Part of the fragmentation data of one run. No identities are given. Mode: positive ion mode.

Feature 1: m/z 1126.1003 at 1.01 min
strong (>30%): 188.0697 205.0966 922.0099
medium (5-30%): 115.0580 117.0606 118.0665 146.0590 189.0715 206.0995 207.1022 249.0564 293.1280 311.1203 395.9926 675.9691 719.5592 789.9959 830.0277 834.6395 922.5503 923.0060
weak (<5%): 159.0922 188.1005 227.0922 369.1601 433.9399 434.1718 606.7223 717.3477 790.9776 821.1332 922.7012 966.1651

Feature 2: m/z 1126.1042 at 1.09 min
strong (>30%): 188.0707 205.0967 922.0116
medium (5-30%): 146.0600 147.0598 170.0558 189.0747 206.1021 227.0705 249.0596 308.1850 505.0877 578.1391 632.6001 677.9658 716.5278 724.1477 790.9805 809.0146 857.0977 923.0181 923.0703
weak (<5%): 565.9618 924.0013

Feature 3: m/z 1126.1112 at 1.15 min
strong (>30%): 188.0700 205.0962 922.0090
medium (5-30%): 118.0629 132.0862 133.0790 144.0763 146.0582 147.0635 170.0588 189.0720 206.0981 241.1048 356.1697 374.1194 409.1720 461.4654 483.6574 677.9676 734.1273 872.2858 903.2786 923.9846 996.1433 1039.4565 1094.5901
weak (<5%): 565.9724

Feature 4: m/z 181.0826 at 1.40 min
strong (>30%): 97.9673 141.9563 159.9685 181.0789
medium (5-30%): 96.9758 109.9631 113.9633 125.0569 127.0054 129.0480 135.0818 136.0772 137.0617 138.0441 140.9629 155.1151 162.0777 163.9384 164.9710 179.0641 179.1046

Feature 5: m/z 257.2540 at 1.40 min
strong (>30%): 111.0834 113.0576 135.1132 187.9792 203.1430 209.1863 223.0978 239.1484 255.0906 255.1191

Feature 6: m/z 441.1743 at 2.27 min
strong (>30%): 441.1725
medium (5-30%): 95.0511 120.0783 127.0391 184.0665 193.0174 197.0824 211.1291 225.1130 233.0766 285.1394 303.0824 334.1360 378.2688 381.1667 401.0408 435.1166
weak (<5%): 253.1240

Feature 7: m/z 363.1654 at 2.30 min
strong (>30%): 363.1625
medium (5-30%): 143.1182 159.0722 163.0743 164.0352 171.1157 171.9718 181.0470 183.0455 189.0903 201.1270 209.1145 211.0712 219.1570 235.0919 265.0052

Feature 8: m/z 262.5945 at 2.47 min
strong (>30%): 111.0449 159.0775 251.0858 260.0885
medium (5-30%): 98.9772 105.0690 116.9873 119.0860 126.0103 130.0755 141.0697 145.0619 155.1151 158.0796 159.1204 166.9843 172.0865 173.0843 173.1052 175.0750 188.0474 193.0903 197.0795 199.1142 201.0064 203.0346 203.1799 209.1547 219.1393 223.1305 229.1248 237.0836 246.0819 247.1328 248.0319 252.0844

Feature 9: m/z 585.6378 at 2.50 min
strong (>30%): 585.6386
medium (5-30%): 97.0679 115.0408 139.0481 171.0788 182.0919 251.1281 258.1371 261.0490 267.1620 281.1406 283.1522 298.1359 306.1360 325.1265 325.1527 339.1386 365.1332 369.2657 391.1646 396.1625 466.0941 495.2653 524.0695 550.0588 550.6138 553.7908 553.8937 554.5677 561.5376 578.2522 581.5859 582.9340 583.1937 583.3269 583.9281

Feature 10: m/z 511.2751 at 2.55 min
strong (>30%): 511.2720
medium (5-30%): 108.0224 167.0721 169.0564 213.1443 251.1259 267.1591 283.1541 299.1457 307.1140 309.1346 321.0700 337.1130 369.6984 473.8821 509.1607
weak (<5%): 108.0451 117.0905 129.0989 159.0747 172.1021 215.1227 228.2679 255.0699 263.9994 268.1212 277.1189 277.1553 282.1424 315.1270 335.1686 346.1772 388.1853 409.0712 469.7363 476.1006

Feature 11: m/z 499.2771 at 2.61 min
strong (>30%): 133.0855 155.0705 499.2760
medium (5-30%): 99.0445 112.0474 131.0683 137.0610 151.0977 168.9013 169.0822 173.0793 177.1113 178.0924 199.0967 219.1217 221.1363 243.1224 261.1335 263.0894 267.1001 271.0969 278.0730 281.0716 287.1493 298.1460 305.1606 313.1222 349.1839 367.1974 394.2069 395.1578 411.2191 416.1550 455.2489 476.2571 497.2776

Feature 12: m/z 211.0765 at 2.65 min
strong (>30%): 211.0764
medium (5-30%): 101.0567 113.0598 115.0524 121.0607 128.0607 129.0661 133.1008 135.0785 149.0981 151.1114 153.0915 155.0582 155.0840 165.0724 167.1051 168.0213 168.0463 171.0397 172.0422 173.0372 175.1135 183.0347 183.0814 187.0427 189.0411 191.0914 193.0665 201.0516 209.0807 209.1171
weak (<5%): 119.0869 124.0828 126.0999 147.1116 149.0544

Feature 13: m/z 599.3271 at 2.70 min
strong (>30%): 599.3237
medium (5-30%): 249.1111 259.1153 267.1222 283.1553 355.1411 597.2361
weak (<5%): 127.0816 129.0684 151.1174 167.0460 181.0871 189.0952 201.0121 239.1483 245.0444 251.1194 284.1524 307.1524 313.1678 323.2004 325.1499 325.1908 335.0923 357.1797 365.1316 366.1214 368.1748 381.1028 381.2247 405.1820 466.2526 481.8531

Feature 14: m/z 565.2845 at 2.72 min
strong (>30%): 565.2828
weak (<5%): 135.0772 143.0835 158.0508 177.1131 193.0836 196.0593 202.0083 215.0586 228.1688 253.1304 263.0345 281.1396 290.1775 319.1279 323.1420 325.1465 326.1775 337.1019 343.1323 365.1411 384.0872 426.0033 451.7451 466.8581 483.1502 484.6809 507.4850 518.9884 545.0014 545.3093 557.7744 562.3280 563.1893 563.3242 563.3572

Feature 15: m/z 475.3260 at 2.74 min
strong (>30%): 475.3235
medium (5-30%): 152.0697 168.9943 189.0931 195.1779 215.1403 231.1850 238.1144 239.0992 261.1484 262.0907 300.1784 324.1771 337.1665 355.2136 368.0910 381.2087 382.1260 407.2680 472.0664

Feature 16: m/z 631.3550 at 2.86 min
strong (>30%): 631.3519
medium (5-30%): 111.0417 125.0605 133.0842 134.0945 138.0510 155.0687 157.0848 173.0786 177.1127 181.0254 181.0479 199.0893 219.1208 221.1374 239.1449 243.1271 259.1119 261.1270 265.1635 283.1762 305.1604 331.1692 349.1852 350.1870 351.1331 375.2018 391.1404 393.2094 411.2268 437.2345 481.2673 500.2802 512.6843 543.2967 588.3342

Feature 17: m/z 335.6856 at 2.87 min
strong (>30%): 327.1712 327.6689
medium (5-30%): 117.0744 137.0275 144.0769 145.1001 156.0748 164.0763 165.0782 166.0914 171.0985 174.0705 177.0564 186.0921 205.0973 208.0993 210.0757 213.1153 241.1293 248.0631 252.1254 261.8298 263.0667 263.1408 271.0854 287.0830 301.1745 316.1395 316.1817 316.6809 317.1888 324.6961 328.6741 333.1262

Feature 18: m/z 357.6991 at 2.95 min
strong (>30%): 249.0899 267.0986 313.1059 338.1935 346.7077 349.1833
medium (5-30%): 105.0340 133.0838 154.0546 155.0828 163.0745 173.0651 181.1271 194.0768 203.0803 211.0728 212.0782 227.1734 231.0806 239.0652 241.0798 252.1262 254.0927 268.1036 274.1451 277.0938 286.1239 295.0956 314.1073 331.1770 338.6932 339.2005 341.0986 349.6859 350.1867 355.1383

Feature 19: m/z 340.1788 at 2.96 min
strong (>30%): 340.1770
medium (5-30%): 105.0319 133.0857 163.0749 221.1342 232.1312 254.1475 329.1858 329.6866 330.1822 337.6739 338.1087 338.1693 338.1930
weak (<5%): 107.8859 131.0681 139.0479 151.0928 153.0788 184.0958 188.1019 197.0821 205.0885 210.1138 233.1325 269.0496 305.1708 313.1061 331.1837 337.1706 338.6604

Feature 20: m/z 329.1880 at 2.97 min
strong (>30%): 237.0899 311.1281
medium (5-30%): 133.0853 149.0600 177.1105 183.0810 189.0709 195.0823 199.0773 209.0943 210.1149 211.0754 212.0763 219.0791 221.1402 225.0929 231.0827 232.1292 238.0928 241.0865 247.1096 249.0898 257.0960 265.1275 275.1055 293.1181 312.1296 318.1958 318.6987 329.1874
weak (<5%): 144.0772 181.0670 188.1022 218.0770 223.0765 319.1985

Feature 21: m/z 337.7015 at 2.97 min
strong (>30%): 318.1945 329.1862
medium (5-30%): 133.0864 144.0768 161.0662 166.0889 177.1101 183.0721 184.0499 188.1007 195.1220 210.1164 221.1403 232.1307 233.0720 254.1436 256.0931 257.0635 258.0983 259.0838 276.1497 277.0951 284.1293 285.1641 296.1783 305.1517 318.6976 319.2011 321.1225 327.2037 327.7104 329.6903 330.1923 330.6907 335.7473

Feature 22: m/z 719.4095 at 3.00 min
strong (>30%): 719.4022
medium (5-30%): 99.0444 111.0442 131.0740 133.0845 155.0752 167.0741 173.0763 177.1117 221.1396 229.0194 235.1100 239.1459 243.1278 255.0730 261.1249 265.1634 291.1001 304.1421 309.1931 347.1535 349.1860 352.0465 375.2017 387.1400 397.1333 397.2455 398.1665 407.1913 439.2482 481.2365 525.2574 554.6418 631.3495 675.3948 717.3516

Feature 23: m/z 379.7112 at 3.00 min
strong (>30%): 248.1377 371.1973
medium (5-30%): 133.0845 150.0670 227.1116 230.1124 233.0648 249.1420 252.1248 296.1511 349.1856 360.2068 360.7066 368.7159 369.7238 371.6983 372.2027
weak (<5%): 177.1185 185.1185 197.1073 238.1040 251.0808 261.1320 262.1387 305.1589 316.6817 318.1638 328.1624 335.6692 338.6829 347.1697 357.1682 361.2066 377.6885

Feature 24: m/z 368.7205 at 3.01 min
strong (>30%): 360.2072 360.7062 367.2102
medium (5-30%): 133.0874 163.0943 177.1099 195.0277 211.0682 217.1083 219.1209 221.1403 230.1107 241.1347 252.1255 263.1474 264.1964 274.1391 285.1614 287.1267 296.1669 303.1339 305.1587 327.1792 327.6620 329.1910 338.1990 338.6976 346.0960 347.1002 347.1668 349.1822 351.1956 360.2861 361.2104 367.1470 368.7179

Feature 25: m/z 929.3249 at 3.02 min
strong (>30%): 603.2046
medium (5-30%): 190.0730 265.1046 440.1370 441.1487 599.2569 600.1932 600.6918 604.2101 605.2131 606.2087
weak (<5%): 155.0853 173.0606 186.0569 205.0818 227.0948 233.0810 243.1416 315.9852 334.7065 348.1405 351.1753 355.0484 368.1097 396.1383 419.1574 446.1169 466.6732 512.2074 513.1208 519.1286 601.1951 685.6844 702.0291 767.8835 786.2112

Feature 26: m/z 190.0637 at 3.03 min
strong (>30%): 125.0962 171.1017
medium (5-30%): 97.1002 107.0853 109.1016 111.0813 120.0412 126.0978 134.1061 139.9826 144.0840 153.0901 154.1012 155.0878 167.9877 170.0866 172.1031 190.0634
weak (<5%): 91.0496 98.1048 101.0949 115.0535 117.0711 127.1037 135.0796 143.1062 147.0426 161.0492

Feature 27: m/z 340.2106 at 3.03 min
strong (>30%): 133.0862 163.0752 177.1124 199.1254 221.1382 340.2078
medium (5-30%): 102.0634 105.0355 124.0799 131.0694 146.0936 155.0983 164.1028 175.0985 178.1156 186.1190 195.1214 222.1418 223.0948 225.0556 239.1446 243.1508 244.1588 265.1649 283.1765 296.6833 318.1964 323.0883 338.1082 338.1702
weak (<5%): 167.0922 269.1379 305.1902 319.1882 328.2958 338.1957

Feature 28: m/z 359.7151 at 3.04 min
strong (>30%): 351.1982
medium (5-30%): 105.0322 133.0874 163.0747 188.1015 199.1230 221.1384 232.1305 233.0674 243.1478 307.1768 322.1183 340.2127 340.7098 348.7195 349.2220 349.7244 351.7018 352.2060 359.7121
weak (<5%): 134.0894 144.0769 177.1101 210.1193 254.1419 263.1530 265.1659 276.1511 309.1989 318.1980 324.2151 337.1689 341.1917 341.7171 343.1115 352.7102

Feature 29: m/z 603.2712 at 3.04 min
strong (>30%): 227.0585 245.0683 415.1626
medium (5-30%): 171.0322 209.0473 228.0611 246.0713 247.0654 263.0811 416.1691 417.1677 433.1726
weak (<5%): 107.0081 109.0996 172.0343 179.0355 189.0444 191.0403 197.0599 201.0391 207.0609 210.0520 229.0540 264.0857 281.0782 418.0592 567.2712 600.6786 601.2599

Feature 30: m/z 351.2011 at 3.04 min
strong (>30%): 133.0864 177.1091 254.1395 340.2070 340.7117 351.1979
medium (5-30%): 102.0708 144.0765 146.0405 146.0933 155.0968 163.0690 166.0934 176.1053 188.1029 199.1233 210.1155 221.1374 232.1279 243.1511 265.1744 276.1368 296.1817 298.1802 307.1732 309.1871 310.0862 318.1905 329.7167 341.2111 348.7183 349.1022 349.1635 349.1952

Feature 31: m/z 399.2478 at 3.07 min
strong (>30%): 382.2195 390.7331 393.2104
medium (5-30%): 99.0429 133.0860 177.1122 274.1375 285.1607 296.1516 349.1817 382.7199 383.2237 391.2317 391.7353 393.7116 394.2119 399.2455
weak (<5%): 134.0900 166.0862 185.1114 199.0990 219.1197 241.1365 243.1303 252.1258 263.1460 303.1322 318.1667 331.1677 338.1942 340.1686 347.1627 357.0855 383.1495 391.1890 397.1800

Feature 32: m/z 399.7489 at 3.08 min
strong (>30%): 382.2183 390.7329 393.2113 393.7099
medium (5-30%): 133.0868 177.1134 219.1273 252.1267 261.1384 296.1519 303.1368 318.1642 349.1849 382.7246 383.2201 391.2344 391.7326 394.2112
weak (<5%): 157.0871 199.1278 241.1372 263.1489 285.1581 305.1560 315.6923 318.6768 331.1731 371.1949 383.1534 391.2977 392.2303 398.2010

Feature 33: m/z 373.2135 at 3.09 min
strong (>30%): 133.0859 166.0880 177.1124 188.1021 211.1682 221.1390 362.2222 362.7232 370.7372 373.2111
medium (5-30%): 102.0669 134.0913 144.0793 155.1007 185.1142 193.1569 199.1222 210.1186 211.1218 230.1553 232.1293 243.1522 254.1435 265.1643 276.1557 298.1816 318.1951 329.1925 353.2160 363.2220 363.7335 371.2375

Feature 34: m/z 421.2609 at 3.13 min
strong (>30%): 412.7451 415.2236 415.7231
medium (5-30%): 133.0845 252.1273 404.2332 404.7354 405.2411 413.2454 413.7495 416.2275 421.2588
weak (<5%): 99.0452 122.0645 129.0547 177.1116 186.0893 207.0665 208.0994 230.1142 233.0687 265.1035 274.1336 285.1634 296.1540 303.1418 305.1568 315.6892 331.1733 349.1858 371.7001 375.1993 405.7370 414.2397 415.1635 419.2217

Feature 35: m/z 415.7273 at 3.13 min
strong (>30%): 133.0850 305.1628 404.2295 404.7303 415.7231
medium (5-30%): 111.0443 155.0715 177.1106 186.0866 208.0995 230.1160 252.1250 261.1307 263.1471 274.1341 285.1541 307.6775 309.1903 318.1611 331.1777 340.0965 340.1837 347.1667 349.1772 352.1976 371.1981 391.1938 393.1967 395.2165 396.2211 405.2348 407.2192 412.7477 413.2437 413.7433 414.1775

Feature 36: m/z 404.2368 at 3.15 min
strong (>30%): 395.2271 395.7276
medium (5-30%): 133.0856 177.1133 178.1146 210.1163 221.1395 243.1442 263.1462 371.2328 384.2380 384.7347 385.2409 392.7454 393.2168 393.2522 393.7523 396.2282 401.7624 404.2344
weak (<5%): 107.0471 166.0906 188.0991 242.1387 251.0772 261.1308 285.1624 295.7031 298.1663 349.1826 381.7021 394.2451

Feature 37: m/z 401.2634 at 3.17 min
strong (>30%): 384.2376 384.7386 392.7498 395.2253 395.7290
medium (5-30%): 133.0868 189.0246 199.0931 214.0363 218.0980 221.1390 222.1396 232.1274 239.0849 243.1526 247.0652 251.0827 254.1447 265.1611 277.0824 277.1055 295.6918 298.1687 373.2106 378.9260 382.2228 383.2341 383.7441 385.7329 393.2046 393.2512 393.7479 394.7450 396.2264 399.1994 401.2620

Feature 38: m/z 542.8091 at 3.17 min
strong (>30%): 534.2952 542.8079
medium (5-30%): 133.0860 134.0854 174.0743 196.0815 199.1017 263.1569 276.8375 298.1767 305.1538 306.1659 316.1866 326.1737 330.1643 335.2013 379.6656 393.2115 416.1952 437.2363 444.6776 477.2334 481.2619 489.2831 490.2731 523.3073 523.8002 531.8239 532.3170 532.8137 534.7975 535.3002 536.3008 536.7752 540.3312 540.8286

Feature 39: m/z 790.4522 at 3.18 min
strong (>30%): 151.1198 184.1633 289.1313 301.1089 309.2198 313.0882 351.0959 374.0191 419.1329 451.2294 568.0099 579.3434 587.7675 691.4178 702.7773 783.3650 790.4465
medium (5-30%): 151.0709 165.0884 185.1657 199.0380 232.1168 291.0412 299.1972 386.7411 417.0880 420.2285 437.2338 501.1090 514.7393 557.3422 658.9815 675.4149 687.2679 775.7987 785.1132

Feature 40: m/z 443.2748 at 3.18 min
strong (>30%): 426.2457 434.7587 435.2617 437.2366 443.2738
medium (5-30%): 133.0856 177.1120 307.1660 391.1992 426.7471 435.7628 436.2621 437.7373 438.2387
weak (<5%): 99.0437 122.0652 173.0768 195.1212 221.1420 241.1356 252.1240 274.1425 293.6768 296.1512 303.1377 305.1540 331.1721 332.2954 337.6999 340.1927 349.1865 393.2108 415.7206 427.2466 435.2171

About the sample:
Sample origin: Homo sapiens
MS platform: maXis
Study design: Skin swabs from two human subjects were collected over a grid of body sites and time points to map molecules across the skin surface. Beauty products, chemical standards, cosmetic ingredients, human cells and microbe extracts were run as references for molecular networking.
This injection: material: skin swab
Title: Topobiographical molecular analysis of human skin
